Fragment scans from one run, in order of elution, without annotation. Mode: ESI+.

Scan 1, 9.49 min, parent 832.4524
mz[146.9788] = 10
mz[158.9646] = 44
mz[184.0683] = 10
mz[226.9518] = 100
mz[294.9380] = 8
mz[491.2480] = 4
mz[560.4962] = 14
mz[561.5162] = 7
mz[650.5907] = 4
mz[651.5291] = 13
mz[652.5474] = 6
mz[773.5206] = 3
mz[774.4949] = 3
mz[775.5271] = 5
mz[830.6408] = 4

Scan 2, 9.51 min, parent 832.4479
mz[146.9812] = 33
mz[158.9651] = 52
mz[184.0693] = 10
mz[226.9515] = 100
mz[227.9511] = 9
mz[294.9416] = 10
mz[560.4884] = 25
mz[561.3724] = 4
mz[561.5022] = 9
mz[627.5140] = 3
mz[629.5469] = 4
mz[649.5239] = 5
mz[650.4777] = 3
mz[651.5339] = 21
mz[652.5200] = 6
mz[773.4924] = 3
mz[774.5115] = 3
mz[775.4894] = 3
mz[775.5328] = 8
mz[776.5329] = 6
mz[829.6312] = 4

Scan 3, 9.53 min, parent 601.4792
mz[118.0887] = 6
mz[158.9574] = 16
mz[195.0818] = 7
mz[226.9524] = 17
mz[233.0809] = 7
mz[275.1200] = 6
mz[317.2113] = 100
mz[318.1901] = 16
mz[319.2321] = 6
mz[323.1929] = 12
mz[327.2212] = 5
mz[335.1404] = 15
mz[346.2443] = 5
mz[560.5062] = 8
mz[598.5201] = 5
mz[599.4551] = 7
mz[601.4791] = 93

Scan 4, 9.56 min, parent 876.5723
mz[97.0983] = 4
mz[135.0007] = 4
mz[146.9423] = 5
mz[146.9809] = 79
mz[158.9606] = 4
mz[164.9928] = 9
mz[200.9306] = 4
mz[226.9365] = 6
mz[264.9204] = 4
mz[270.9792] = 6
mz[323.1931] = 10
mz[324.1980] = 4
mz[327.2148] = 6
mz[463.2099] = 4
mz[603.5360] = 16
mz[604.4950] = 5
mz[604.5472] = 7
mz[625.3737] = 4
mz[625.4194] = 5
mz[625.5127] = 41
mz[626.5224] = 17
mz[627.5259] = 4
mz[749.3107] = 4
mz[749.4124] = 7
mz[749.5012] = 44
mz[750.5066] = 19
mz[751.4772] = 4
mz[751.5188] = 7
mz[808.3692] = 5
mz[808.4504] = 9
mz[808.5847] = 100
mz[809.4549] = 5
mz[809.5789] = 49
mz[810.5825] = 13
mz[873.6792] = 5
mz[874.7069] = 4

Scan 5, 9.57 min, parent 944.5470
mz[135.0011] = 11
mz[146.9805] = 72
mz[158.9546] = 9
mz[200.9591] = 9
mz[226.9611] = 8
mz[270.9748] = 25
mz[301.2142] = 10
mz[302.2123] = 8
mz[323.2003] = 18
mz[327.1783] = 11
mz[327.2247] = 12
mz[413.2670] = 10
mz[502.3161] = 7
mz[524.3044] = 8
mz[560.4868] = 9
mz[603.5075] = 16
mz[604.5513] = 10
mz[625.5134] = 79
mz[626.4899] = 22
mz[626.5153] = 18
mz[749.3812] = 8
mz[749.4465] = 32
mz[749.5098] = 54
mz[750.4233] = 9
mz[750.5137] = 33
mz[751.4977] = 15
mz[808.4208] = 8
mz[808.5778] = 100
mz[809.5706] = 50
mz[810.5925] = 16
mz[940.7164] = 8
mz[941.6578] = 10
mz[941.7161] = 16
mz[941.7568] = 12
mz[942.6324] = 8
mz[942.7236] = 14

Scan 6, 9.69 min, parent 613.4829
mz[135.0013] = 22
mz[135.1126] = 5
mz[158.9672] = 5
mz[161.1333] = 10
mz[200.9476] = 8
mz[209.1201] = 5
mz[216.9208] = 8
mz[225.1001] = 5
mz[226.9467] = 8
mz[270.9355] = 7
mz[270.9664] = 12
mz[331.1390] = 5
mz[331.2223] = 97
mz[332.2250] = 21
mz[610.5131] = 6
mz[611.4933] = 6
mz[613.4885] = 100

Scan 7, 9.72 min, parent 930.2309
mz[109.1030] = 3
mz[146.9871] = 5
mz[158.9648] = 4
mz[216.9219] = 3
mz[225.0386] = 3
mz[226.9538] = 14
mz[270.9800] = 4
mz[286.0280] = 3
mz[286.9874] = 9
mz[300.0560] = 4
mz[326.9014] = 3
mz[352.9012] = 3
mz[357.0599] = 5
mz[357.2066] = 4
mz[378.8974] = 3
mz[465.2171] = 5
mz[542.4907] = 7
mz[560.4893] = 4
mz[591.4920] = 3
mz[599.4636] = 4
mz[625.5001] = 3
mz[625.5457] = 4
mz[666.4385] = 4
mz[666.4778] = 7
mz[667.4708] = 4
mz[723.4733] = 4
mz[725.5399] = 15
mz[726.5580] = 9
mz[727.5891] = 3
mz[728.5798] = 3
mz[737.5146] = 3
mz[749.4958] = 9
mz[790.5688] = 3
mz[808.5806] = 5
mz[926.7017] = 4
mz[930.2283] = 100

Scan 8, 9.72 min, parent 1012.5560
mz[146.9852] = 14
mz[158.9696] = 4
mz[200.9507] = 8
mz[216.9107] = 6
mz[216.9294] = 5
mz[218.9144] = 5
mz[226.9536] = 16
mz[270.9708] = 6
mz[271.9757] = 4
mz[301.1992] = 5
mz[336.9209] = 4
mz[430.9108] = 6
mz[465.8351] = 4
mz[472.9064] = 10
mz[515.2979] = 4
mz[603.4957] = 5
mz[604.6027] = 4
mz[613.4805] = 7
mz[625.4294] = 6
mz[625.4773] = 9
mz[625.5170] = 16
mz[626.4943] = 8
mz[626.5333] = 7
mz[749.5090] = 31
mz[750.5094] = 14
mz[751.4453] = 4
mz[751.5177] = 4
mz[773.7748] = 4
mz[808.5831] = 100
mz[809.5865] = 49
mz[810.5348] = 5
mz[810.6035] = 12
mz[812.4833] = 4
mz[834.5851] = 5
mz[876.5339] = 4
mz[877.5834] = 7

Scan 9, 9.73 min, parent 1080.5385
mz[146.9780] = 12
mz[218.9180] = 6
mz[226.9261] = 6
mz[226.9572] = 23
mz[270.9677] = 7
mz[336.9192] = 6
mz[352.8771] = 5
mz[353.9018] = 5
mz[396.8835] = 6
mz[430.9170] = 5
mz[447.2388] = 5
mz[472.3489] = 6
mz[476.9049] = 5
mz[510.0028] = 5
mz[539.3224] = 5
mz[625.5203] = 16
mz[626.5067] = 7
mz[725.5703] = 7
mz[726.5630] = 8
mz[749.2579] = 5
mz[749.5093] = 34
mz[750.5029] = 19
mz[752.5024] = 7
mz[782.5824] = 7
mz[808.5816] = 100
mz[809.5888] = 52
mz[810.5079] = 7
mz[810.5966] = 20
mz[846.6437] = 5
mz[876.5433] = 8
mz[942.7658] = 5
mz[944.5430] = 10

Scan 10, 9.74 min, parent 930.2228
mz[146.9803] = 22
mz[158.9613] = 9
mz[184.0793] = 4
mz[200.9494] = 6
mz[216.8987] = 4
mz[216.9254] = 5
mz[226.9482] = 17
mz[227.9554] = 6
mz[243.9213] = 6
mz[264.2650] = 4
mz[270.9754] = 6
mz[286.9858] = 5
mz[352.8882] = 5
mz[355.0612] = 5
mz[357.0639] = 8
mz[359.0296] = 6
mz[362.9387] = 7
mz[380.9247] = 4
mz[430.8870] = 5
mz[488.8557] = 5
mz[543.4843] = 4
mz[603.5383] = 4
mz[625.5159] = 7
mz[666.4894] = 16
mz[667.4845] = 5
mz[725.5576] = 18
mz[726.5535] = 9
mz[749.4772] = 5
mz[749.5192] = 4
mz[790.5334] = 4
mz[808.5131] = 7
mz[808.5933] = 10
mz[809.5817] = 5
mz[927.7107] = 4
mz[928.7023] = 5
mz[930.2196] = 100

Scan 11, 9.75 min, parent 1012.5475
mz[146.9802] = 11
mz[200.9438] = 6
mz[226.9474] = 15
mz[243.9532] = 6
mz[336.9217] = 4
mz[362.8958] = 4
mz[396.8897] = 5
mz[430.9207] = 7
mz[453.1351] = 4
mz[461.3236] = 4
mz[462.8594] = 4
mz[603.5250] = 8
mz[625.5062] = 18
mz[626.4969] = 6
mz[626.5250] = 11
mz[627.5191] = 5
mz[676.8535] = 4
mz[725.5475] = 4
mz[726.5558] = 5
mz[728.3581] = 4
mz[749.3922] = 5
mz[749.4559] = 8
mz[749.5076] = 12
mz[750.5078] = 12
mz[751.5104] = 4
mz[752.5012] = 4
mz[808.4097] = 5
mz[808.5021] = 28
mz[808.5724] = 100
mz[808.7686] = 4
mz[809.5829] = 62
mz[810.5239] = 4
mz[810.5933] = 17
mz[811.5944] = 7
mz[860.6149] = 4
mz[876.5283] = 5

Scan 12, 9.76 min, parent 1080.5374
mz[135.0032] = 7
mz[146.9816] = 15
mz[164.9884] = 5
mz[175.9519] = 5
mz[195.1021] = 7
mz[226.9513] = 29
mz[270.9744] = 7
mz[283.2589] = 5
mz[329.2394] = 5
mz[336.9202] = 11
mz[352.8932] = 7
mz[362.8524] = 7
mz[362.9009] = 6
mz[472.9049] = 8
mz[574.5203] = 5
mz[625.4799] = 5
mz[625.5132] = 6
mz[626.4924] = 9
mz[627.5301] = 8
mz[634.8332] = 6
mz[643.4859] = 5
mz[749.4843] = 25
mz[750.5208] = 16
mz[751.5117] = 6
mz[808.3559] = 7
mz[808.5807] = 100
mz[809.5168] = 17
mz[809.5923] = 62
mz[810.4309] = 6
mz[810.4860] = 5
mz[810.5888] = 25
mz[811.2714] = 5
mz[811.6163] = 6
mz[876.5825] = 6
mz[1012.7456] = 5

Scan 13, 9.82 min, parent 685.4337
mz[685.4343] = 100

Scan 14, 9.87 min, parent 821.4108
mz[146.9807] = 5
mz[158.9617] = 7
mz[162.0512] = 5
mz[164.9924] = 4
mz[184.0685] = 11
mz[192.0076] = 4
mz[216.9184] = 17
mz[226.9411] = 7
mz[226.9608] = 10
mz[227.9558] = 3
mz[243.9361] = 4
mz[254.8814] = 3
mz[254.9521] = 4
mz[263.2425] = 3
mz[267.1331] = 3
mz[370.0537] = 4
mz[410.8468] = 4
mz[503.3460] = 3
mz[603.5066] = 4
mz[617.5555] = 4
mz[639.5172] = 10
mz[685.4376] = 100
mz[686.4430] = 50
mz[687.4310] = 6
mz[763.5095] = 4
mz[764.5120] = 3
mz[818.4529] = 4

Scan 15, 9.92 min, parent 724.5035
mz[542.4885] = 5
mz[588.5298] = 73
mz[589.5325] = 25
mz[590.5294] = 4
mz[685.4334] = 100
mz[686.4354] = 36
mz[687.4366] = 6

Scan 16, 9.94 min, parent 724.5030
mz[542.4890] = 5
mz[588.5306] = 86
mz[589.5305] = 43
mz[590.5380] = 8
mz[666.4800] = 5
mz[685.4344] = 100
mz[686.4333] = 30
mz[687.4430] = 5

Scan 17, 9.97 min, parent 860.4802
mz[158.9637] = 44
mz[198.1279] = 5
mz[226.9501] = 100
mz[294.9294] = 4
mz[542.4901] = 3
mz[588.5363] = 15
mz[589.5319] = 8
mz[666.4805] = 3
mz[725.5558] = 3

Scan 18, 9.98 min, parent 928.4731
mz[146.9777] = 3
mz[158.9644] = 37
mz[226.9510] = 100
mz[227.9572] = 7
mz[294.9384] = 10
mz[588.5310] = 14
mz[589.5300] = 4
mz[725.5029] = 3
mz[725.5570] = 6

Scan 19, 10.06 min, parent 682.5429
mz[116.0969] = 9
mz[135.0050] = 31
mz[152.1530] = 9
mz[158.9627] = 26
mz[161.1263] = 9
mz[216.9241] = 14
mz[218.9165] = 11
mz[226.9547] = 9
mz[243.0663] = 8
mz[270.9773] = 14
mz[300.7971] = 8
mz[337.9628] = 10
mz[551.3064] = 10
mz[552.3164] = 14
mz[614.5502] = 100
mz[615.5219] = 39
mz[615.5568] = 45
mz[616.5715] = 16
mz[665.5240] = 8
mz[679.4774] = 12

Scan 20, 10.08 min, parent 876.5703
mz[109.1035] = 4
mz[146.9789] = 80
mz[148.9906] = 6
mz[158.9568] = 6
mz[164.9867] = 8
mz[200.9538] = 4
mz[216.9050] = 6
mz[226.9531] = 19
mz[260.9431] = 5
mz[262.9480] = 4
mz[270.9607] = 5
mz[301.2064] = 6
mz[330.9350] = 5
mz[336.9325] = 5
mz[437.8933] = 5
mz[469.2943] = 4
mz[502.3346] = 5
mz[588.5417] = 4
mz[603.5291] = 22
mz[604.5238] = 13
mz[625.4015] = 5
mz[625.5187] = 51
mz[626.5189] = 23
mz[627.5302] = 8
mz[741.5134] = 4
mz[743.5604] = 6
mz[749.3578] = 4
mz[749.5148] = 39
mz[750.5168] = 26
mz[808.4175] = 7
mz[808.5833] = 100
mz[809.4886] = 5
mz[809.5876] = 49
mz[810.5487] = 11
mz[810.5949] = 17
mz[811.5270] = 4

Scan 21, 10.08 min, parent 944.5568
mz[146.9459] = 7
mz[146.9805] = 55
mz[216.9241] = 8
mz[226.9497] = 34
mz[227.9559] = 8
mz[243.9446] = 13
mz[264.2670] = 24
mz[270.9741] = 9
mz[323.1963] = 7
mz[413.2682] = 10
mz[420.8796] = 7
mz[465.2202] = 9
mz[469.2610] = 7
mz[586.5736] = 7
mz[601.4208] = 7
mz[603.4991] = 7
mz[603.5433] = 23
mz[604.5034] = 7
mz[604.5496] = 11
mz[625.3967] = 7
mz[625.5134] = 52
mz[626.4948] = 19
mz[743.5530] = 8
mz[749.4152] = 10
mz[749.5108] = 55
mz[750.4325] = 9
mz[750.5241] = 25
mz[751.5163] = 8
mz[808.3854] = 7
mz[808.5793] = 100
mz[809.4346] = 8
mz[809.5110] = 16
mz[809.5773] = 52
mz[810.5702] = 12
mz[940.7731] = 7
mz[941.7494] = 8

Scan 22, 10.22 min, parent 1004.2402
mz[146.9850] = 11
mz[158.9646] = 9
mz[216.9237] = 14
mz[218.9152] = 6
mz[226.9470] = 53
mz[270.9836] = 29
mz[292.9516] = 9
mz[295.1645] = 6
mz[305.2206] = 7
mz[326.8851] = 6
mz[329.0172] = 6
mz[336.9315] = 6
mz[355.0678] = 18
mz[356.0676] = 13
mz[357.0652] = 7
mz[362.9231] = 10
mz[430.8970] = 7
mz[437.1663] = 11
mz[558.8991] = 6
mz[566.9044] = 6
mz[625.4937] = 10
mz[652.5261] = 6
mz[652.8979] = 6
mz[664.5483] = 6
mz[664.6226] = 12
mz[749.5170] = 10
mz[798.4890] = 14
mz[804.5085] = 8
mz[808.5041] = 17
mz[808.5855] = 46
mz[809.5836] = 13
mz[862.0638] = 7
mz[1001.4055] = 6
mz[1002.6306] = 10
mz[1002.7143] = 23
mz[1004.2450] = 100

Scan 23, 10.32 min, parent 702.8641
mz[158.9667] = 21
mz[184.0726] = 100
mz[185.0755] = 6
mz[226.9512] = 85
mz[227.9565] = 4
mz[294.9420] = 4
mz[362.9276] = 6

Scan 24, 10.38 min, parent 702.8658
mz[158.9644] = 19
mz[184.0733] = 100
mz[185.0751] = 6
mz[226.9516] = 69
mz[362.9210] = 3

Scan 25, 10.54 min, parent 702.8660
mz[135.0016] = 4
mz[158.9647] = 28
mz[177.0608] = 3
mz[184.0759] = 90
mz[185.0777] = 4
mz[226.9525] = 100
mz[227.9602] = 4
mz[294.9498] = 4
mz[317.2166] = 6
mz[362.9177] = 6
mz[430.9196] = 3

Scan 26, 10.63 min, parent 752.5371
mz[616.5640] = 100
mz[617.5639] = 33
mz[618.5684] = 9
mz[709.3770] = 14
mz[710.3783] = 9
mz[711.3800] = 12
mz[712.3796] = 5

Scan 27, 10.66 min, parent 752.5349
mz[616.5580] = 100
mz[617.5681] = 44
mz[618.5717] = 12
mz[709.2230] = 3
mz[709.2532] = 3
mz[709.3806] = 46
mz[710.3837] = 24
mz[711.3819] = 24
mz[712.3768] = 9

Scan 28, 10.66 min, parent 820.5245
mz[135.0007] = 4
mz[146.9792] = 4
mz[158.9637] = 100
mz[162.0194] = 3
mz[184.0776] = 3
mz[218.9192] = 3
mz[226.9505] = 88
mz[270.9785] = 5
mz[357.1768] = 3
mz[362.2571] = 3
mz[616.3779] = 4
mz[616.4486] = 4
mz[616.5602] = 37
mz[617.5696] = 21
mz[640.5299] = 3
mz[668.5939] = 6
mz[669.5920] = 4
mz[763.4728] = 5

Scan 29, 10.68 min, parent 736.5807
mz[226.9521] = 5
mz[668.5951] = 100
mz[669.5937] = 49
mz[670.6053] = 12

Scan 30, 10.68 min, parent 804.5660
mz[146.9801] = 16
mz[184.0755] = 6
mz[226.9528] = 12
mz[270.9745] = 3
mz[413.2680] = 4
mz[603.5330] = 9
mz[625.5211] = 22
mz[668.4958] = 11
mz[668.5932] = 100
mz[669.5965] = 50
mz[670.5940] = 12
mz[749.5106] = 14

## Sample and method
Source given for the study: animalia
Mass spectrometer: maXis
Preparation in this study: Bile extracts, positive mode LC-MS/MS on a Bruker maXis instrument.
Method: positive mode LC-MS/MS, maXis
Material: bile
Dataset: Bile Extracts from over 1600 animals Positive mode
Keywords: Bile Acids, Animals, Bile Salts
